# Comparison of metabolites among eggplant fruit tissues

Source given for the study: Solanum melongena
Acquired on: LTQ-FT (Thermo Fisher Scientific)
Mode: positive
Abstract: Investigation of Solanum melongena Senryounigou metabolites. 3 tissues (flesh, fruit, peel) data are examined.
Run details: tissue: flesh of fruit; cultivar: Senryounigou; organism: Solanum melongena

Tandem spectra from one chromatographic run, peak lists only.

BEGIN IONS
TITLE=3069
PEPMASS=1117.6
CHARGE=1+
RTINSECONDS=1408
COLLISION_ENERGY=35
415.3 100
577.3 28
397.4 24
361.1 10
809.3 10
723.3 9
379.1 8
955.1 8
647.3 7
540.8 6
807.4 5
433.3 5
343.0 4
687.4 4
523.2 3
665.4 3
525.5 3
669.3 3
971.4 3
559.5 3
919.6 3
791.5 3
416.4 3
739.3 2
953.8 2
457.5 2
505.1 2
901.4 2
1081.6 2
398.6 1
724.2 1
811.4 1
629.0 1
381.5 1
543.4 1
1045.6 1
END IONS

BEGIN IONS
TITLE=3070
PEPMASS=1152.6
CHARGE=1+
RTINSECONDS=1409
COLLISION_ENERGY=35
1117.5 100
1116.8 22
415.2 7
577.2 4
809.3 3
807.3 3
397.2 1
955.3 1
1115.7 1
1118.4 1
723.4 1
556.6 1
END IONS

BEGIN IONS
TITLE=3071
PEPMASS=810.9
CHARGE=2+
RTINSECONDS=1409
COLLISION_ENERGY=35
736.7 100
679.9 36
680.6 29
1164.6 19
666.2 17
737.5 12
1165.6 11
787.8 11
788.6 10
1221.6 9
723.1 8
1065.6 8
793.1 7
722.4 6
1222.6 6
727.8 6
738.1 5
1066.6 5
1166.6 4
794.1 4
671.1 4
994.5 3
667.0 3
308.3 3
681.7 3
421.3 2
439.2 2
538.3 2
1067.5 2
1358.6 2
995.5 2
1223.7 1
456.3 1
555.6 1
672.0 1
724.1 1
END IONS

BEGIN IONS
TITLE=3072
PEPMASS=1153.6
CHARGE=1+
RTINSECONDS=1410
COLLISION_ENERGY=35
1117.3 100
1118.3 28
577.3 5
415.4 4
723.3 3
807.7 2
578.4 2
397.2 2
1080.1 1
379.0 1
END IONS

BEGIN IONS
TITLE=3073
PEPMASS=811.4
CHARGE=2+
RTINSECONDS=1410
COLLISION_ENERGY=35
736.7 100
680.1 48
737.6 22
1164.5 16
788.1 13
722.7 13
666.1 13
1165.6 11
681.0 11
1065.5 8
1221.6 8
1222.6 7
727.8 5
793.1 5
794.0 4
994.4 4
1166.7 4
788.9 4
1066.5 4
667.3 3
1223.8 2
308.2 2
538.4 2
682.2 2
995.5 2
1067.7 2
795.2 2
456.4 2
789.6 1
439.3 1
723.6 1
728.6 1
626.5 1
1136.6 1
1359.6 1
1224.7 1
END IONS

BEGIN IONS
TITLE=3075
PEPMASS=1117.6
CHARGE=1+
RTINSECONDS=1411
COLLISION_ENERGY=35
415.4 100
577.2 32
397.3 19
809.4 10
379.1 9
723.2 8
540.9 6
807.5 6
811.5 4
361.2 4
1081.4 3
413.4 3
665.4 3
525.3 3
559.4 3
955.3 3
647.4 3
755.5 3
411.5 3
433.1 2
578.2 2
485.3 2
395.1 2
507.3 2
416.5 2
919.4 2
953.2 2
669.2 2
954.6 2
575.6 2
642.6 2
721.4 2
523.6 2
401.2 1
629.5 1
705.0 1
END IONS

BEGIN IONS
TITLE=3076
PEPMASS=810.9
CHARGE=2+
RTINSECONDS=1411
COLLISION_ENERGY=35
737.1 100
736.4 92
680.5 67
679.8 52
1164.6 34
1165.6 27
666.1 26
722.7 26
788.0 19
1065.6 17
1222.6 16
1221.6 13
788.8 12
793.6 11
738.0 10
792.9 10
308.3 9
994.5 8
681.6 8
1066.5 7
667.0 7
727.6 6
995.6 5
421.2 5
728.4 5
538.4 5
723.7 5
1166.6 4
439.4 3
1067.5 3
555.3 3
794.6 3
626.4 3
609.5 3
1136.7 3
611.8 2
END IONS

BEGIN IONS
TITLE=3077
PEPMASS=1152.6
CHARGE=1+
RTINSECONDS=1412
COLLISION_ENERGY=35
1117.4 100
577.3 6
954.9 5
1132.8 5
807.6 3
415.3 3
805.1 3
723.3 3
397.4 2
541.5 2
724.0 2
1105.9 2
967.5 1
1076.7 1
1114.6 1
END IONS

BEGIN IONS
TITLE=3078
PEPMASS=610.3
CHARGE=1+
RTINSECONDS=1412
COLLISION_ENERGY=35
448.3 100
397.2 98
449.3 24
398.3 21
577.3 21
195.1 15
436.3 13
365.2 12
368.2 10
578.3 10
236.3 6
366.3 6
592.4 5
450.4 3
395.3 3
399.4 3
437.3 3
593.4 3
224.2 3
192.2 3
174.1 3
591.3 3
413.2 2
380.3 2
336.2 2
434.3 2
404.3 2
348.1 2
369.4 2
381.3 1
353.3 1
196.2 1
354.3 1
560.4 1
254.3 1
545.2 1
END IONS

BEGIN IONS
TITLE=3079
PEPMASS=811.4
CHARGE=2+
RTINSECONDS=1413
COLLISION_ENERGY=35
736.7 100
680.1 66
666.2 23
737.6 23
1164.6 22
722.6 15
788.1 15
1165.6 12
1221.7 12
793.1 10
1065.5 10
680.9 9
681.6 6
1066.6 6
994.5 6
1222.6 6
794.1 5
667.2 5
1166.6 5
727.8 4
728.6 4
723.5 3
538.3 3
1223.6 3
789.0 3
308.2 3
780.4 2
671.4 2
995.6 2
1136.5 2
1358.9 2
657.4 2
1067.5 2
421.3 2
713.9 2
1147.5 2
END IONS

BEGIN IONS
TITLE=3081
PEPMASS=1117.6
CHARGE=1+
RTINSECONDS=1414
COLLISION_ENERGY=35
415.4 100
577.3 21
809.1 21
397.2 14
955.1 10
723.3 8
775.3 7
379.2 5
807.2 5
360.9 4
919.4 4
400.9 3
573.3 3
541.5 3
938.5 3
665.3 3
779.6 3
559.3 3
578.2 2
543.1 2
721.5 2
525.3 2
505.2 2
471.6 2
540.7 2
561.2 2
1099.3 2
773.6 2
398.1 2
646.9 2
629.5 2
849.7 2
811.2 1
579.1 1
994.2 1
748.4 1
END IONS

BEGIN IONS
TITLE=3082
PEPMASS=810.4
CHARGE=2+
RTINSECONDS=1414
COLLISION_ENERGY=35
736.7 100
679.8 34
680.6 30
1164.6 17
666.2 16
737.6 15
1165.5 14
788.1 13
723.1 10
1065.6 9
1221.6 8
722.4 8
793.3 6
727.8 4
728.4 4
1222.6 4
994.5 4
1066.6 3
789.2 3
667.0 3
1166.6 3
308.3 3
456.2 3
794.0 3
671.3 2
538.4 2
681.6 2
439.3 2
1223.7 2
794.8 2
995.5 2
1037.5 2
609.5 2
533.3 1
1067.6 1
399.2 1
END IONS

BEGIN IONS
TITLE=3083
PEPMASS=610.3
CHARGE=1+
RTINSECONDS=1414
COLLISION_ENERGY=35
448.3 100
397.3 99
449.3 25
398.3 25
577.3 20
195.1 14
365.3 13
578.3 12
436.4 12
368.3 11
236.2 8
396.6 6
437.4 5
450.2 5
399.2 4
395.3 4
592.3 3
435.5 3
591.5 3
366.4 3
174.2 3
337.2 3
369.3 3
224.3 2
336.3 2
196.1 2
237.2 2
192.2 2
434.3 2
381.2 2
560.4 2
367.4 2
380.4 1
404.2 1
579.3 1
348.4 1
END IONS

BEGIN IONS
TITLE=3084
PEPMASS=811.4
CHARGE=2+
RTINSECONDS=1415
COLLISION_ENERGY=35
736.7 100
680.1 62
737.6 23
1164.6 22
788.1 20
681.1 15
1165.6 12
666.5 12
722.5 11
723.3 11
665.8 9
1221.7 8
1065.6 7
793.3 7
794.1 6
1222.7 6
1066.6 5
728.2 5
789.1 5
994.5 4
1166.6 4
538.3 3
727.5 3
308.2 3
1223.7 3
780.6 3
456.4 2
667.5 2
795.3 2
439.2 2
995.6 2
1067.5 2
738.5 2
626.4 2
421.4 2
682.1 1
END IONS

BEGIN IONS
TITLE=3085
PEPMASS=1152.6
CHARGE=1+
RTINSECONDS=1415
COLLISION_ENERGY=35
1117.2 100
577.4 11
1132.8 9
415.3 7
723.5 5
971.3 4
1010.8 4
809.4 4
1105.8 3
1118.0 3
743.8 3
1106.5 3
533.5 2
440.5 2
1099.5 2
359.2 2
1060.1 2
1133.8 1
365.2 1
END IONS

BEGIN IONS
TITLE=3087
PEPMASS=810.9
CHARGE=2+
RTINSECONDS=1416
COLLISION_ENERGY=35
736.7 100
680.1 64
666.2 21
1164.6 16
788.1 16
737.7 15
680.9 13
722.6 13
1165.6 12
1065.6 9
1221.6 8
793.7 8
1222.6 7
727.8 6
789.1 6
723.7 6
792.8 5
1166.7 4
1066.5 4
994.5 4
439.4 3
728.8 3
667.0 3
681.6 3
308.2 3
995.4 3
671.2 2
794.5 2
1223.6 2
1067.6 2
1358.8 2
1181.8 2
407.3 2
714.5 2
1136.7 2
538.4 1
END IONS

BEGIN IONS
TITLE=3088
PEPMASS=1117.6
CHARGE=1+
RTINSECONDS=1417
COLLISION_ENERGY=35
415.3 100
577.3 44
397.3 17
955.1 10
1081.2 7
416.4 7
559.6 6
809.4 5
361.2 5
541.3 5
724.4 5
1097.2 5
829.8 5
937.8 4
908.7 4
578.4 4
807.6 4
791.6 4
412.4 4
955.9 4
954.0 4
593.3 3
723.2 3
561.4 3
379.7 3
667.4 3
543.2 3
487.4 3
810.3 3
971.6 3
1063.2 2
721.6 2
525.5 2
705.2 2
669.8 2
612.2 2
END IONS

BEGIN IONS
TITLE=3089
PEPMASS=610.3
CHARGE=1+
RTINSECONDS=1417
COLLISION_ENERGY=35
397.2 100
448.3 91
577.3 26
398.3 24
449.3 23
195.2 16
368.1 13
436.3 12
365.3 10
236.1 8
578.3 7
450.3 5
366.3 4
174.1 4
395.3 4
369.3 4
592.4 3
434.2 3
399.4 3
437.3 2
579.4 2
192.1 2
593.3 2
380.4 2
591.3 2
336.3 2
224.2 2
560.3 2
348.3 1
413.4 1
237.2 1
354.3 1
196.2 1
322.2 1
381.4 1
404.6 1
END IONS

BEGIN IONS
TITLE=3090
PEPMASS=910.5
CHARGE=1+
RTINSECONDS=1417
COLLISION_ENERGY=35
892.6 100
893.6 57
894.6 23
719.5 5
837.4 3
595.5 2
876.3 2
683.5 2
895.5 2
788.5 2
379.6 1
378.4 1
296.4 1
414.6 1
852.7 1
872.4 1
764.6 1
720.6 1
569.3 1
787.6 1
701.4 1
END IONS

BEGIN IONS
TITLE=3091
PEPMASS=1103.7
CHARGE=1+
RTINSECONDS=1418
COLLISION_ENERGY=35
665.3 100
666.4 37
1043.5 34
1044.5 23
1083.6 21
647.4 16
1084.7 14
485.3 13
892.4 12
607.3 12
486.3 10
648.4 9
834.5 7
745.4 7
667.4 7
893.4 7
632.3 6
1045.6 6
859.4 5
339.3 5
891.6 5
1085.8 4
504.3 4
536.3 3
860.6 3
514.3 3
608.4 3
637.4 3
649.5 3
668.3 3
746.2 3
357.4 3
633.5 2
875.4 2
598.5 2
894.3 2
END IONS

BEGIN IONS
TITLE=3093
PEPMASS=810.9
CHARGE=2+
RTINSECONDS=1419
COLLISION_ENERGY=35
736.4 100
680.1 100
737.1 98
1164.6 31
681.1 25
788.1 24
1165.6 24
722.4 23
665.8 19
1221.6 17
723.2 17
666.6 16
793.2 12
1065.5 12
1222.7 11
727.8 10
1066.4 10
994.5 8
789.2 7
738.0 6
1166.6 5
1223.7 5
308.2 5
728.4 4
780.4 4
794.2 4
671.3 4
538.3 4
995.4 4
1181.7 3
1136.7 3
1358.7 2
713.5 2
609.4 2
714.3 2
657.6 2
END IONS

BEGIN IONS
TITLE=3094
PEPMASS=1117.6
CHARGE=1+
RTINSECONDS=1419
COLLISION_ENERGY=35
415.4 100
577.3 52
397.4 46
955.2 22
893.8 13
809.2 13
953.9 12
807.5 11
578.1 10
361.2 8
416.4 7
721.0 7
608.0 6
435.0 6
665.2 6
791.8 5
676.9 5
757.2 5
419.1 5
559.2 5
1081.3 4
937.5 4
687.1 4
663.3 4
1087.6 4
647.6 4
669.6 4
670.4 4
868.0 4
548.5 3
611.7 3
917.7 3
389.5 3
507.3 3
407.1 3
540.7 3
END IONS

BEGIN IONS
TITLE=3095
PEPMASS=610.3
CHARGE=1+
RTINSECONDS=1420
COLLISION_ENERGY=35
397.2 100
448.3 96
577.3 23
398.3 22
449.3 20
195.1 15
436.2 13
365.3 13
368.2 9
236.2 8
578.4 8
450.3 4
399.4 3
366.2 3
434.3 3
591.4 3
336.2 3
224.2 3
437.3 2
174.2 2
593.4 2
592.5 2
395.5 2
348.3 2
369.4 2
380.3 2
192.3 2
404.3 2
196.2 2
413.4 1
381.4 1
237.2 1
242.2 1
560.5 1
367.6 1
548.2 1
END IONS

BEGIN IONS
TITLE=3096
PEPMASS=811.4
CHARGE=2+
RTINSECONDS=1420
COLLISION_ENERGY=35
736.6 100
680.1 55
788.2 19
1164.6 18
737.6 18
722.6 18
681.1 13
666.6 13
1165.6 9
665.9 9
1065.5 9
1221.7 9
727.7 7
793.6 6
1222.7 5
1066.6 5
1166.6 5
994.5 5
792.8 3
789.2 3
794.6 3
728.8 3
723.7 2
538.3 2
1223.8 2
995.5 2
555.3 2
667.6 2
421.4 2
439.4 2
456.3 2
308.3 2
780.6 2
657.7 2
626.5 1
1067.6 1
END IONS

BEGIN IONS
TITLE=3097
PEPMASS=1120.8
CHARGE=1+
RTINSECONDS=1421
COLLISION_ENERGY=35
1102.3 100
666.5 32
665.4 32
1044.5 27
1103.2 16
416.4 14
893.5 13
1084.6 11
415.5 6
578.2 6
397.4 5
648.2 5
1085.9 4
809.5 4
938.6 4
860.5 3
536.1 3
826.0 3
756.4 2
414.7 2
399.4 2
682.7 2
955.2 2
892.3 2
1059.8 2
948.6 2
457.4 2
1077.6 2
1094.9 2
972.3 2
647.6 2
494.4 1
861.9 1
343.3 1
1083.6 1
577.5 1
END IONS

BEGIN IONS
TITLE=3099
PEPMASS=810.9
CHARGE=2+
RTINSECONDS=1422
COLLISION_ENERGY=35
737.1 100
736.4 86
679.9 64
680.6 32
722.7 31
788.1 31
1164.6 26
666.1 22
1165.6 19
1065.5 16
793.3 12
727.8 11
1222.5 11
1221.6 10
995.5 7
1066.5 7
681.4 7
789.2 7
308.3 6
667.1 6
994.5 5
671.5 4
626.4 4
609.4 4
780.3 3
781.1 3
1166.7 3
290.2 3
728.7 3
723.5 3
794.6 3
364.3 3
538.4 3
752.8 2
1223.4 2
1181.9 2
END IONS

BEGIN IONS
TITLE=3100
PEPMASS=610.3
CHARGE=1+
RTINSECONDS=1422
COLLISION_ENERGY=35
397.2 100
448.3 95
577.3 26
449.3 24
398.3 24
195.2 15
436.3 11
365.3 11
368.3 9
578.3 8
236.2 7
366.4 5
592.4 5
450.4 4
437.3 3
224.3 3
434.3 3
593.4 3
413.3 3
348.2 3
174.2 2
380.4 2
399.3 2
336.3 2
591.5 2
395.4 2
369.3 2
579.4 2
196.3 2
560.4 2
404.2 2
192.3 1
367.3 1
333.3 1
381.4 1
337.3 1
END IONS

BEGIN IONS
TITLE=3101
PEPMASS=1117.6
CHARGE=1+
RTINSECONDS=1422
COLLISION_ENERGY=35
415.3 100
791.4 19
955.4 19
1099.6 18
417.3 16
954.5 16
578.4 11
577.3 11
823.1 10
809.0 9
647.2 9
1036.5 9
1076.2 9
486.9 8
873.4 8
661.9 7
1083.1 7
776.6 7
1073.5 7
665.4 7
654.2 6
993.1 6
416.6 6
1081.3 6
971.8 6
397.4 5
670.5 5
378.8 5
937.5 5
482.2 5
905.7 4
831.6 4
525.7 4
391.4 4
559.6 4
395.3 3
END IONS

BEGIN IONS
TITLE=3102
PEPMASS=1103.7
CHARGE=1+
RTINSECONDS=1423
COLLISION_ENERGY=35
665.4 100
666.4 38
1043.4 31
1083.7 27
1044.4 22
647.4 20
1084.8 17
892.5 15
485.4 15
648.4 15
667.4 11
607.3 10
486.4 10
893.3 9
745.3 7
1045.6 7
834.3 6
746.4 6
504.3 6
339.2 5
632.4 5
859.6 4
514.4 4
891.3 4
649.4 4
608.5 4
874.6 4
487.5 3
340.2 3
1085.9 3
989.5 3
536.3 3
835.4 3
598.4 3
875.5 3
633.5 2
END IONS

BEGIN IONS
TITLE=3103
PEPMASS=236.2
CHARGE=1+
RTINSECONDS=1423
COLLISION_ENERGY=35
86.1 100
87.0 6
192.2 1
END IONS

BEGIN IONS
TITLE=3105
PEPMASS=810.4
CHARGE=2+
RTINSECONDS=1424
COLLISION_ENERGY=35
736.6 100
680.1 58
1164.6 21
666.1 21
737.6 19
722.6 17
788.2 17
681.1 14
1165.6 13
793.3 10
1221.6 9
1065.6 8
1222.6 7
727.8 7
994.5 6
667.1 5
723.6 5
794.2 4
1066.7 4
1166.6 4
995.6 4
308.2 3
789.1 3
456.3 2
780.4 2
1223.6 2
671.7 2
789.8 2
728.5 2
538.5 2
555.4 2
421.4 2
714.0 1
1067.5 1
657.3 1
1359.7 1
END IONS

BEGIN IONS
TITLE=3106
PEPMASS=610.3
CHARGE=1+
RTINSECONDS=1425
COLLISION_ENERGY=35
397.3 100
448.2 92
449.2 25
398.4 24
577.4 21
195.1 15
365.4 15
368.2 13
436.2 12
578.3 9
236.3 9
366.4 5
450.3 4
437.3 4
591.4 4
174.1 4
369.4 3
592.4 3
395.3 3
399.3 3
404.3 2
337.3 2
380.1 2
413.2 2
224.3 2
434.2 2
336.3 2
381.1 2
200.2 1
348.3 1
545.8 1
196.1 1
333.3 1
215.2 1
579.5 1
405.5 1
END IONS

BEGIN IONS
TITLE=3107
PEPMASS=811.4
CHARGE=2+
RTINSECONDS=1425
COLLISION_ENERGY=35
736.4 100
737.0 89
679.9 65
680.6 59
737.7 35
1164.6 33
666.1 30
722.7 25
1165.6 21
1065.4 18
788.7 17
1221.6 14
793.3 13
727.9 11
1166.5 9
994.5 9
1066.5 9
787.9 8
666.9 7
1222.7 7
723.5 7
681.6 7
1223.6 6
794.2 6
308.2 5
789.7 5
671.8 4
439.2 4
671.1 4
538.4 3
1137.8 3
456.3 3
691.1 3
1182.8 3
421.2 3
995.5 3
END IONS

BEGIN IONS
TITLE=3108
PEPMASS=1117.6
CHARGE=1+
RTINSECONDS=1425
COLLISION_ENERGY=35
415.2 100
831.8 48
397.3 22
577.3 19
925.0 19
379.3 14
559.6 13
696.3 12
507.6 11
574.5 11
585.7 11
898.6 11
1069.5 10
824.2 10
634.3 10
351.2 9
953.4 9
859.2 8
319.3 8
901.7 8
1064.4 7
726.8 7
607.6 7
680.2 6
714.9 6
926.1 6
591.0 5
739.5 5
1057.8 5
611.6 4
995.9 4
482.5 4
582.7 4
809.2 3
416.3 3
1053.6 3
END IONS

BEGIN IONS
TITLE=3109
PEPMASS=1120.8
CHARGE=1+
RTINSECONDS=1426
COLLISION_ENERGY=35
1102.5 100
665.2 62
666.4 48
1044.6 25
1084.8 22
1101.4 21
893.5 21
1085.5 13
875.4 9
776.4 8
1045.7 8
892.2 8
415.5 7
578.5 7
416.4 6
648.2 6
859.4 5
1092.7 4
1093.8 4
860.4 4
397.6 4
487.3 4
722.4 3
876.4 3
766.6 3
647.3 3
923.7 3
570.4 3
379.0 3
1043.6 3
830.5 3
1008.2 3
667.5 3
930.5 2
380.2 2
1084.1 2
END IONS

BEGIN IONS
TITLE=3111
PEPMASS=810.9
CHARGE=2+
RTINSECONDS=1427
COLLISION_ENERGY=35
736.7 100
680.1 65
737.6 20
722.6 19
1164.6 18
666.1 17
788.2 16
681.1 15
1165.6 14
1221.7 10
793.3 10
727.8 9
1065.5 8
789.0 7
994.6 5
1222.7 5
1166.6 4
723.6 4
1066.6 4
667.0 4
308.3 3
995.5 3
794.7 2
456.4 2
682.3 2
780.3 2
1136.7 2
1223.6 2
611.8 2
538.5 2
439.4 1
421.3 1
657.3 1
996.7 1
671.4 1
1167.8 1
END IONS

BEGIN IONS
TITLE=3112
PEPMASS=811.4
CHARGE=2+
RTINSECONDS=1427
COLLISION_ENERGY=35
736.6 100
680.2 53
737.6 20
1164.6 19
788.2 15
681.1 15
1165.6 14
665.9 12
723.1 9
666.7 9
722.5 8
1221.7 8
1065.6 8
728.1 6
1222.7 6
794.0 6
789.2 4
793.3 4
780.3 3
995.5 3
308.4 3
994.5 3
1066.7 2
738.4 2
671.7 2
609.4 2
456.2 2
439.1 2
724.0 2
1181.6 2
538.4 2
727.3 2
1166.7 2
396.4 1
682.3 1
795.0 1
END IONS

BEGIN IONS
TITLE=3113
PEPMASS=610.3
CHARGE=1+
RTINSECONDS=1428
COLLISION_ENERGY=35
397.2 100
448.3 99
398.3 28
577.3 23
449.2 20
195.2 16
436.3 12
365.2 12
578.3 10
368.2 10
236.2 8
450.3 5
592.3 5
366.2 4
395.4 3
369.2 3
399.4 3
174.2 3
413.3 3
404.3 2
434.3 2
336.4 2
192.2 2
224.2 2
337.3 2
545.5 2
579.4 2
437.3 2
560.2 2
237.2 2
593.4 2
591.4 2
196.2 1
380.3 1
435.6 1
215.2 1
END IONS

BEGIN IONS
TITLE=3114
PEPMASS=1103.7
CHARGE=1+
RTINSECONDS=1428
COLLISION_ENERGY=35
665.3 100
1043.5 42
666.4 40
1083.6 24
1044.5 23
647.3 23
485.4 16
1084.7 15
892.5 15
486.4 12
648.3 11
607.4 11
667.5 9
608.3 9
339.2 8
834.6 7
893.6 7
1045.5 6
891.5 6
745.3 5
632.3 5
873.7 4
1085.6 4
391.4 4
487.5 4
514.3 4
988.8 3
536.4 3
833.8 3
875.5 3
894.5 3
835.5 3
746.5 3
649.4 3
373.4 3
619.7 3
END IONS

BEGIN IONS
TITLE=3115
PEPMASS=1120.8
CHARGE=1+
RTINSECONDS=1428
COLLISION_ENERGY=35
1102.5 100
666.4 68
1044.5 58
1101.7 57
665.5 53
1084.6 35
648.4 14
893.4 14
1085.8 13
1103.6 12
570.7 9
810.7 9
415.3 8
820.4 8
749.7 8
577.3 8
680.6 5
1045.5 5
891.6 5
647.6 5
599.2 5
807.5 4
746.3 4
536.6 4
632.2 4
859.9 4
1088.6 4
861.0 3
835.3 3
738.4 3
1010.8 3
764.6 3
902.7 3
778.1 3
464.5 3
1094.1 3
END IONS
